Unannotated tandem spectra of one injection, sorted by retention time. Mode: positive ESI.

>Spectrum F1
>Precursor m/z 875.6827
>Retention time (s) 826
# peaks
116.968(4.0)
195.037(22.7)
364.358(6.8)
381.387(16.1)
645.625(100.0)
663.640(30.2)
681.650(97.8)
681.697(6.5)
875.673(20.3)

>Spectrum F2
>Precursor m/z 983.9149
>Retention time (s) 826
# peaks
384.326(18.9)
401.352(23.6)
665.596(100.0)
683.606(10.6)
947.842(8.7)
965.862(24.2)

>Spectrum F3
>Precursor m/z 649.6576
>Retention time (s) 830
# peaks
100.112(4.0)
365.388(2.7)
366.372(9.1)
383.400(28.7)
383.424(1.9)
395.170(12.7)
649.654(100.0)

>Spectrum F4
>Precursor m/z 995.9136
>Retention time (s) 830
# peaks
384.327(4.4)
401.358(23.5)
665.594(100.0)
683.642(4.4)
977.860(7.8)
977.904(5.2)
995.914(56.3)

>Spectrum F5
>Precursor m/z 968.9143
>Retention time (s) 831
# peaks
384.328(18.9)
385.331(6.4)
386.343(20.4)
401.353(20.4)
402.354(10.7)
403.366(15.7)
665.600(15.1)
666.599(34.8)
667.613(100.0)
668.614(46.3)
723.570(4.5)
950.872(17.5)
951.850(16.0)
951.894(52.6)

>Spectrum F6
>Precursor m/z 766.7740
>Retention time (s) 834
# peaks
102.128(16.7)
395.176(69.8)
507.429(4.5)
577.513(100.0)
578.515(11.4)
647.662(29.1)
665.652(8.3)
665.678(5.1)
667.605(6.4)
693.672(5.2)
708.608(12.6)
749.485(5.5)
750.505(4.1)
766.763(9.6)

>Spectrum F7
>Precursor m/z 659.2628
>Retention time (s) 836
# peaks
105.067(5.7)
122.099(1.2)
358.311(5.0)
359.308(1.0)
359.321(6.0)
386.331(7.3)
387.348(8.4)
404.364(3.2)
529.200(4.9)
545.184(1.2)
545.208(6.2)
602.207(6.5)
641.575(8.7)
642.608(10.1)
659.259(100.0)

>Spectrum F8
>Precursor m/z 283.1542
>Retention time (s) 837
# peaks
45.038(22.0)
55.056(24.1)
57.073(24.7)
70.073(27.4)
81.070(9.8)
84.086(100.0)
95.087(31.9)
112.085(11.6)

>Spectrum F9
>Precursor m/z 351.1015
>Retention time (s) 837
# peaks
117.100(4.8)
351.106(100.0)

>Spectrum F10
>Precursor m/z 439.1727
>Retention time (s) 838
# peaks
80.051(42.7)
91.062(7.6)
94.064(3.9)
107.049(16.6)
108.055(4.2)
121.061(17.6)
276.225(69.4)
354.127(7.5)
360.326(45.2)
371.129(15.4)
439.173(100.0)

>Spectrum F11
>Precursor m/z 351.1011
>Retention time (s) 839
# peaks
131.080(92.1)
145.079(72.6)
274.984(100.0)

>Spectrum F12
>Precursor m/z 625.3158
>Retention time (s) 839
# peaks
557.228(15.7)
625.307(100.0)

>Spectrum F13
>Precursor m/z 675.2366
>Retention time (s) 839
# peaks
105.067(0.8)
358.303(2.3)
358.316(3.1)
359.316(1.5)
376.343(9.5)
384.331(9.6)
385.325(7.2)
639.599(6.2)
640.573(20.6)
640.600(14.3)
658.567(3.1)
675.234(100.0)

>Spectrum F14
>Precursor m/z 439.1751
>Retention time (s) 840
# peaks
80.052(17.9)
94.066(1.3)
107.051(2.9)
111.043(2.9)
133.067(11.9)
163.079(1.8)
276.221(11.5)
276.241(9.2)
318.278(7.4)
318.287(4.9)
354.134(19.6)
360.320(10.5)
371.135(10.7)
439.176(100.0)

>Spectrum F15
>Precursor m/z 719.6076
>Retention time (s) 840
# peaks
384.328(15.6)
385.331(22.2)
401.353(14.5)
402.359(19.7)
666.603(100.0)
684.615(16.9)
702.622(41.2)
719.612(37.6)

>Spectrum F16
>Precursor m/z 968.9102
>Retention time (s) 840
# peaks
384.321(14.4)
386.344(13.2)
387.349(5.0)
401.354(13.8)
402.366(4.0)
403.372(13.1)
666.606(17.1)
667.615(100.0)
668.619(20.0)
739.581(24.7)
739.615(7.4)
950.888(6.7)
951.874(91.8)

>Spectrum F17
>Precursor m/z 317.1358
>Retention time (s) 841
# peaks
96.921(100.0)

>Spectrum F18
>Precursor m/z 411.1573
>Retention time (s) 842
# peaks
80.051(11.2)
217.022(9.2)
353.136(100.0)

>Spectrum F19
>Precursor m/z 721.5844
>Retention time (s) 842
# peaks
385.335(3.3)
385.359(0.8)
401.354(0.8)
668.578(5.4)
668.617(4.3)
686.608(8.8)
704.630(16.0)
704.653(8.5)
721.586(100.0)

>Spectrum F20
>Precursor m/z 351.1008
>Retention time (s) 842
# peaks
145.071(4.7)
200.847(3.7)
351.104(100.0)

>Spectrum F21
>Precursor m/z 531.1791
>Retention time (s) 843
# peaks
98.919(1.0)
113.104(1.1)
253.146(1.6)
337.119(0.9)
337.135(0.9)
353.128(1.4)
395.182(22.9)
471.295(1.6)
489.289(2.2)
531.180(100.0)

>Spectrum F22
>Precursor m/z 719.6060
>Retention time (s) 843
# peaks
384.325(17.6)
385.330(20.1)
401.352(15.4)
402.356(17.1)
666.602(100.0)
684.603(22.1)
702.623(57.5)
719.608(61.7)

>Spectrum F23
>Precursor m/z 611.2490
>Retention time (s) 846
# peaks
73.047(5.6)
147.065(5.3)
148.066(3.5)
207.031(2.1)
221.084(11.0)
222.086(8.3)
267.001(15.4)
268.001(11.5)
281.051(9.7)
282.055(11.0)
340.036(5.0)
355.071(32.8)
356.071(49.0)
400.978(3.7)
401.974(3.0)
401.993(3.5)
413.187(2.0)
415.046(2.5)
416.038(4.3)
499.240(4.1)
611.245(100.0)

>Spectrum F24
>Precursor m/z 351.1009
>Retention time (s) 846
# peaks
272.880(4.1)
351.103(100.0)

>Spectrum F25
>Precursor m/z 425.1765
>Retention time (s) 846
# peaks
71.087(70.4)
81.077(37.6)
85.101(77.1)
113.109(100.0)
127.149(70.7)

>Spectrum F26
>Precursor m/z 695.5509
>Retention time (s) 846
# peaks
695.419(15.1)
695.452(12.5)
695.491(5.4)
695.549(100.0)
695.730(4.3)

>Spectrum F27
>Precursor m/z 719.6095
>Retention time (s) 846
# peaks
384.328(15.9)
385.329(25.6)
401.352(11.7)
402.360(19.5)
666.601(100.0)
684.609(26.4)
702.621(49.1)
719.608(68.4)

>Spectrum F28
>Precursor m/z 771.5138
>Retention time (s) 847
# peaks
195.003(13.1)
577.493(4.7)
667.627(6.7)
721.556(5.3)
723.580(33.2)
725.587(100.0)
753.459(8.1)

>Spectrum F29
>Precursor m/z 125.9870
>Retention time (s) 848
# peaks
40.974(31.1)
71.954(32.0)
84.961(100.0)

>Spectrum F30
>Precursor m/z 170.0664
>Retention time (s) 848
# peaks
66.021(12.3)
68.984(100.0)
86.994(24.9)
110.010(18.1)
129.039(4.2)

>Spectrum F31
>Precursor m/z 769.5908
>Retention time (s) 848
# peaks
214.924(10.0)
344.872(8.5)
455.277(5.8)
665.138(4.7)
721.548(21.3)
721.576(6.7)
721.622(9.2)
723.589(100.0)
769.581(76.8)

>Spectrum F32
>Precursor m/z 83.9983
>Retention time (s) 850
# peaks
41.030(6.2)
41.041(9.7)
42.037(41.0)
43.058(6.9)
57.936(100.0)

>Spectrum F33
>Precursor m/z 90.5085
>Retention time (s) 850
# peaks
40.023(6.0)
41.030(6.1)
49.990(5.5)
56.971(8.9)
57.937(100.0)
81.937(6.8)
83.940(15.2)
84.947(6.4)

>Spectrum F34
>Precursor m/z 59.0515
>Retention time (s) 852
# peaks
42.015(4.5)
43.021(100.0)

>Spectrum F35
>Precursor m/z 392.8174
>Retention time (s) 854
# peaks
84.962(24.9)
156.885(4.2)
156.897(16.9)
199.821(4.8)
228.825(63.9)
244.808(31.7)
258.824(37.9)
258.841(24.5)
275.798(5.6)
302.819(100.0)
309.145(5.9)
311.163(62.6)

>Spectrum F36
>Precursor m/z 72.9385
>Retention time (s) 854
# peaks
42.013(4.5)
43.024(100.0)
45.033(18.6)
49.987(14.7)
49.994(14.7)
55.059(5.1)
55.936(10.3)
72.937(29.6)

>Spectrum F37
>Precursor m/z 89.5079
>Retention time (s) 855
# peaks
55.937(39.1)
71.931(5.7)
72.939(7.9)
79.941(4.4)
81.937(100.0)
82.939(8.4)

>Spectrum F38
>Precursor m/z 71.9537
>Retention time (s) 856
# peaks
55.940(33.1)
55.963(33.1)
56.967(11.1)
71.951(100.0)

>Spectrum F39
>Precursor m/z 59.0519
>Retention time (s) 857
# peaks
41.040(10.2)
42.014(21.2)
43.021(100.0)
44.029(4.1)
53.007(4.4)
59.050(9.5)

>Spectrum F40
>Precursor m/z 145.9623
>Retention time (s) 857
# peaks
43.023(4.1)
55.936(30.5)
55.947(18.9)
56.945(22.2)
57.937(23.1)
59.933(30.8)
60.940(7.4)
62.929(8.3)
67.937(8.7)
71.931(30.2)
72.938(100.0)
84.961(11.6)
85.941(9.8)
89.941(10.0)
99.935(4.2)
100.934(35.8)
100.957(68.6)
117.963(4.6)
128.966(7.2)

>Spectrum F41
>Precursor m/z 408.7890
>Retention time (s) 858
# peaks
128.864(13.4)
143.856(15.9)
156.896(11.1)
172.862(69.8)
199.816(16.7)
201.872(12.6)
202.880(12.6)
215.786(13.0)
215.801(13.0)
218.867(52.3)
230.888(4.5)
230.903(13.4)
246.806(23.2)
252.856(9.4)
260.916(28.6)
261.042(7.1)
274.800(51.3)
318.795(100.0)
363.117(42.1)
363.807(22.5)

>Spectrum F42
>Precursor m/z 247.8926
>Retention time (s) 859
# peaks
55.937(15.0)
56.966(15.1)
71.950(9.7)
72.937(12.2)
74.954(9.9)
84.961(100.0)
98.957(8.6)
100.932(27.4)
105.935(8.9)
111.898(12.1)
118.943(28.1)
127.887(63.2)
128.895(35.8)
130.980(24.6)
143.880(25.8)
144.888(6.9)
144.917(13.8)
144.995(17.3)
146.909(20.8)
146.983(24.3)
160.958(29.1)
173.863(20.8)
188.914(15.8)
188.982(33.5)
201.888(24.5)
206.916(8.3)

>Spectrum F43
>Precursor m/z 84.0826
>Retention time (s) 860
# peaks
41.043(32.0)
42.038(100.0)
43.058(16.1)
57.937(15.6)

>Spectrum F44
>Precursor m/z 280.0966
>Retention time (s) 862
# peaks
57.075(6.1)
72.939(5.4)
74.953(7.5)
81.074(11.0)
84.960(15.0)
100.933(31.4)
100.971(12.8)
102.948(5.9)
116.925(5.0)
117.935(31.4)
118.942(30.2)
121.027(7.0)
122.032(16.7)
128.872(8.6)
130.981(10.6)
135.945(36.5)
142.979(18.7)
143.861(5.6)
144.959(11.2)
149.024(100.0)
150.026(88.9)
156.899(4.4)
160.991(31.6)
174.036(13.8)
201.870(6.6)
202.900(14.9)
203.866(6.6)
205.014(5.0)

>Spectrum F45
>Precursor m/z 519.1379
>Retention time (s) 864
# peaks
73.047(11.1)
147.065(38.7)
207.038(8.8)
221.085(4.5)
248.982(7.2)
248.998(14.4)
265.016(19.8)
281.052(100.0)
299.062(10.5)
326.972(28.9)
341.018(16.9)
415.049(27.9)
503.107(6.8)
519.137(6.9)

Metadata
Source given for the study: unidentified soil organisms
Mass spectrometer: TripleTOF 5600
Run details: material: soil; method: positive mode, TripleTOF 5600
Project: Nitrogen deposition soil samples
Tags: untargeted soil metabolomics
Repository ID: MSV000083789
